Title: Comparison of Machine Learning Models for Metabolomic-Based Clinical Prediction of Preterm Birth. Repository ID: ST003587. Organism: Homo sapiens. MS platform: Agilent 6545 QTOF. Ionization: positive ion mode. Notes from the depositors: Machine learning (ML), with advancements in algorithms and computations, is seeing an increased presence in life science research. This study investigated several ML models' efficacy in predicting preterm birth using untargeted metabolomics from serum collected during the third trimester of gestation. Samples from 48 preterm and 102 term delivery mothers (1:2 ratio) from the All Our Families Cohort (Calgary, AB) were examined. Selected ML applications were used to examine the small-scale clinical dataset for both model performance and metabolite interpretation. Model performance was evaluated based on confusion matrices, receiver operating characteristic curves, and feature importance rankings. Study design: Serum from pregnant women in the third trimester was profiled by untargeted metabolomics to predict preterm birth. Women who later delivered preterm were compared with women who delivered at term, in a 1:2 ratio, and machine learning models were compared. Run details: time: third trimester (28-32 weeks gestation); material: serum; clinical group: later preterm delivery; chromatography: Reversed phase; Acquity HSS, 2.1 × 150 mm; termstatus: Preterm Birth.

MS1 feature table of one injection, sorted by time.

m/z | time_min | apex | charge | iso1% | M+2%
487.832 | 9.99 | 8.2e2 | - | - | -
629.396 | 9.99 | 8.3e2 | - | - | -
570.353 | 9.99 | 5.0e2 | - | - | -
488.334 | 10.00 | 5.2e2 | - | - | -
319.185 | 10.00 | 4.9e2 | - | - | -
351.213 | 10.00 | 4.7e2 | - | - | -
629.898 | 10.01 | 5.4e2 | - | - | -
400.722 | 10.01 | 4.6e2 | - | - | -
476.274 | 10.03 | 1.8e3 | 1 | 23 | -
539.317 | 10.03 | 7.3e2 | - | - | -
269.208 | 10.03 | 7.3e2 | - | - | -
127.072 | 10.03 | 5.4e2 | - | - | -
246.623 | 10.03 | 1.2e3 | 2 | 28 | -
491.313 | 10.03 | 5.6e2 | - | - | -
495.292 | 10.03 | 5.2e2 | - | - | -
479.319 | 10.03 | 4.5e2 | - | - | -
327.192 | 10.05 | 1.4e3 | - | - | -
91.008 | 10.05 | 9.8e2 | - | - | -
255.193 | 10.06 | 5.5e2 | - | - | -
429.142 | 10.06 | 7.1e2 | - | - | -
607.383 | 10.07 | 1.3e3 | 2 | 57 | -
465.819 | 10.07 | 8.5e2 | - | - | -
305.208 | 10.07 | 7.1e2 | - | - | -
261.182 | 10.07 | 6.2e2 | - | - | -
339.191 | 10.07 | 4.7e2 | - | - | -
469.300 | 10.09 | 5.1e2 | - | - | -
466.320 | 10.09 | 4.8e2 | - | - | -
457.306 | 10.10 | 4.7e2 | - | - | -
597.280 | 10.11 | 9.9e2 | - | - | -
467.260 | 10.11 | 9.0e2 | - | - | -
298.144 | 10.11 | 9.5e2 | 2 | 31 | -
295.643 | 10.11 | 8.6e2 | - | - | -
524.299 | 10.11 | 7.4e2 | - | - | -
580.290 | 10.12 | 1.1e3 | - | - | -
585.872 | 10.12 | 9.1e2 | - | - | -
604.301 | 10.12 | 5.6e2 | - | - | -
618.245 | 10.12 | 5.1e2 | - | - | -
586.307 | 10.13 | 2.7e3 | 1 | 22 | -
297.146 | 10.13 | 2.0e3 | 2 | 38 | -
991.669 | 10.13 | 9.5e2 | 1 | 50 | -
276.633 | 10.13 | 7.6e2 | 2 | 42 | -
765.986 | 10.13 | 7.3e2 | 2 | 85 | -
526.302 | 10.13 | 4.6e2 | - | - | -
808.476 | 10.13 | 4.6e2 | - | - | -
654.295 | 10.13 | 4.5e2 | - | - | -
296.145 | 10.13 | 6.3e2 | - | - | -
534.291 | 10.13 | 5.2e2 | - | - | -
603.298 | 10.14 | 2.3e3 | - | - | -
585.370 | 10.14 | 1.5e3 | - | - | -
313.670 | 10.14 | 5.6e2 | - | - | -
445.312 | 10.14 | 6.4e2 | - | - | -
595.255 | 10.14 | 5.6e2 | - | - | -
269.643 | 10.14 | 4.6e2 | - | - | -
140.068 | 10.15 | 2.3e3 | - | - | -
540.317 | 10.15 | 5.9e2 | 2 | 64 | -
312.229 | 10.15 | 5.1e2 | - | - | -
267.171 | 10.15 | 2.0e3 | - | - | -
292.654 | 10.15 | 1.6e3 | - | - | -
98.984 | 10.15 | 7.3e2 | - | - | -
869.578 | 10.15 | 6.8e2 | - | - | -
299.160 | 10.15 | 6.1e2 | - | - | -
92.006 | 10.15 | 5.0e2 | - | - | -
329.207 | 10.15 | 4.5e2 | - | - | -
293.155 | 10.17 | 6.4e2 | - | - | -
586.373 | 10.17 | 4.4e2 | - | - | -
212.053 | 10.19 | 4.8e2 | - | - | -
635.433 | 10.20 | 3.2e3 | 1 | 28 | -
663.426 | 10.20 | 4.9e2 | - | - | -
560.879 | 10.20 | 6.4e2 | - | - | -
443.806 | 10.22 | 8.1e2 | - | - | -
371.096 | 10.22 | 4.5e2 | - | - | -
369.098 | 10.22 | 7.3e2 | - | - | -
563.859 | 10.23 | 1.2e3 | - | - | -
343.223 | 10.24 | 1.6e3 | 1 | 28 | -
319.223 | 10.24 | 1.3e3 | 1 | 22 | -
544.336 | 10.24 | 9.8e2 | - | - | -
522.354 | 10.24 | 2.6e3 | 1 | 25 | -
563.357 | 10.25 | 2.0e3 | - | - | -
280.654 | 10.26 | 9.3e2 | - | - | -
345.165 | 10.27 | 5.5e2 | - | - | -
287.197 | 10.27 | 5.8e2 | - | - | -
564.360 | 10.27 | 5.3e2 | - | - | -
826.555 | 10.29 | 4.5e2 | - | - | -
204.139 | 10.30 | 1.4e3 | - | - | -
243.135 | 10.30 | 4.5e2 | - | - | -
424.271 | 10.31 | 3.1e3 | 2 | 51 | -
421.793 | 10.31 | 6.6e2 | 2 | 52 | -
542.347 | 10.31 | 4.5e2 | - | - | -
825.553 | 10.32 | 1.2e3 | - | - | -
538.866 | 10.32 | 8.0e2 | 2 | 60 | -
541.845 | 10.33 | 1.4e3 | - | - | -
259.631 | 10.34 | 6.3e2 | - | - | -
502.288 | 10.34 | 6.8e2 | - | - | -
592.409 | 10.34 | 6.3e2 | - | - | -
658.417 | 10.34 | 5.6e2 | 2 | 89 | -
541.344 | 10.35 | 2.5e3 | - | - | -
480.307 | 10.35 | 2.1e3 | 1 | 26 | -
591.406 | 10.36 | 2.4e3 | - | - | -
157.575 | 10.36 | 1.0e3 | - | - | -
438.296 | 10.36 | 8.8e2 | - | - | -
198.601 | 10.36 | 9.9e2 | - | - | -
399.174 | 10.37 | 1.5e3 | 1 | 18 | -
140.951 | 10.37 | 7.8e2 | - | - | -
410.147 | 10.37 | 6.6e2 | - | - | -
520.334 | 10.37 | 5.4e2 | - | - | -
416.164 | 10.37 | 8.3e2 | - | - | -
409.265 | 10.37 | 8.1e2 | - | - | -
347.182 | 10.37 | 7.4e2 | - | - | -
328.179 | 10.37 | 5.1e2 | - | - | -
639.384 | 10.37 | 4.8e2 | - | - | -
203.580 | 10.37 | 4.4e2 | - | - | -
225.091 | 10.37 | 4.4e2 | - | - | -
224.092 | 10.38 | 9.4e2 | - | - | -
393.157 | 10.38 | 8.8e2 | - | - | -
354.262 | 10.38 | 7.4e2 | - | - | -
795.542 | 10.38 | 7.0e2 | - | - | -
249.184 | 10.38 | 1.4e3 | - | - | -
333.145 | 10.38 | 1.2e3 | 1 | 23 | -
516.853 | 10.40 | 8.9e2 | 2 | 51 | -
531.351 | 10.41 | 1.5e3 | 1 | 28 | 28
285.153 | 10.41 | 1.3e3 | 2 | 28 | -
365.135 | 10.41 | 1.1e3 | - | - | -
513.340 | 10.41 | 5.7e2 | - | - | -
271.086 | 10.41 | 7.6e2 | - | - | -
489.338 | 10.41 | 6.0e2 | - | - | -
548.378 | 10.41 | 5.4e2 | - | - | -
508.339 | 10.41 | 4.9e2 | - | - | -
519.331 | 10.43 | 2.7e3 | 2 | 54 | -
263.198 | 10.43 | 2.5e3 | 1 | 17 | -
402.258 | 10.43 | 2.2e3 | 2 | 44 | -
445.312 | 10.43 | 1.1e3 | 1 | 34 | -
341.207 | 10.43 | 6.3e2 | - | - | -
281.156 | 10.44 | 1.6e3 | 2 | 25 | -
781.526 | 10.44 | 1.5e3 | 1 | 40 | -
401.286 | 10.45 | 2.6e3 | 1 | 17 | -
104.107 | 10.45 | 7.0e2 | - | - | -
290.639 | 10.45 | 5.0e2 | - | - | -
290.142 | 10.45 | 4.5e2 | - | - | -
636.404 | 10.46 | 7.4e2 | - | - | -
289.640 | 10.47 | 1.1e3 | - | - | -
636.906 | 10.47 | 6.2e2 | - | - | -
480.343 | 10.48 | 4.6e2 | - | - | -
249.124 | 10.49 | 8.7e2 | - | - | -
299.161 | 10.50 | 2.9e3 | 1 | 18 | -
322.237 | 10.50 | 9.9e2 | - | - | -
504.347 | 10.50 | 5.5e2 | - | - | -
459.294 | 10.50 | 9.9e2 | - | - | -
494.840 | 10.50 | 8.6e2 | 2 | 58 | -
476.319 | 10.50 | 6.5e2 | - | - | -
614.893 | 10.51 | 7.2e2 | - | - | -
482.358 | 10.51 | 6.9e2 | - | - | -
498.321 | 10.51 | 5.6e2 | - | - | -
486.327 | 10.52 | 4.9e2 | - | - | -
547.380 | 10.52 | 1.2e3 | - | - | -
614.391 | 10.53 | 1.1e3 | - | - | -
497.318 | 10.54 | 3.1e3 | 2 | 51 | -
380.245 | 10.55 | 5.8e2 | - | - | -
283.187 | 10.55 | 4.4e2 | - | - | -
92.503 | 10.55 | 6.7e2 | - | - | -
737.500 | 10.57 | 2.1e3 | 1 | 32 | -
321.239 | 10.57 | 4.7e2 | - | - | -
397.197 | 10.59 | 5.1e2 | - | - | -
592.880 | 10.61 | 8.3e2 | - | - | -
459.789 | 10.61 | 4.7e2 | - | - | -
475.305 | 10.62 | 3.1e3 | 2 | 48 | -
317.207 | 10.62 | 5.3e2 | - | - | -
114.956 | 10.62 | 4.7e2 | - | - | -
399.198 | 10.63 | 1.6e3 | 1 | 26 | -
592.378 | 10.63 | 1.5e3 | 1 | 27 | -
92.006 | 10.63 | 5.5e2 | - | - | -
361.233 | 10.63 | 4.4e2 | - | - | -
70.991 | 10.64 | 1.4e3 | - | - | -
236.164 | 10.64 | 1.3e3 | - | - | -
184.003 | 10.64 | 4.5e2 | - | - | -
199.093 | 10.65 | 3.1e3 | 2 | 23 | -
299.161 | 10.65 | 1.0e3 | - | - | -
259.064 | 10.65 | 7.4e2 | - | - | -
399.249 | 10.66 | 1.5e3 | - | - | -
296.153 | 10.66 | 1.4e3 | 2 | 43 | -
161.096 | 10.66 | 1.2e3 | - | - | -
300.090 | 10.66 | 5.7e2 | - | - | -
316.665 | 10.66 | 5.6e2 | - | - | -
472.827 | 10.66 | 7.6e2 | 2 | 63 | -
464.313 | 10.66 | 6.8e2 | - | - | -
57.069 | 10.66 | 4.7e2 | - | - | -
124.964 | 10.68 | 7.7e2 | - | - | -
283.224 | 10.69 | 9.9e2 | - | - | -
694.477 | 10.69 | 5.7e2 | - | - | -
567.887 | 10.69 | 4.4e2 | - | - | -
570.866 | 10.71 | 1.0e3 | - | - | -
503.354 | 10.71 | 4.8e2 | - | - | -
69.994 | 10.72 | 2.9e3 | - | - | -
693.474 | 10.72 | 1.7e3 | - | - | -
570.365 | 10.75 | 1.5e3 | 1 | 29 | -
327.250 | 10.75 | 9.2e2 | - | - | -
453.794 | 10.76 | 1.3e3 | - | - | -
90.976 | 10.76 | 4.5e2 | - | - | -
450.814 | 10.77 | 6.5e2 | - | - | -
127.072 | 10.77 | 4.6e2 | - | - | -
397.197 | 10.77 | 6.0e2 | - | - | -
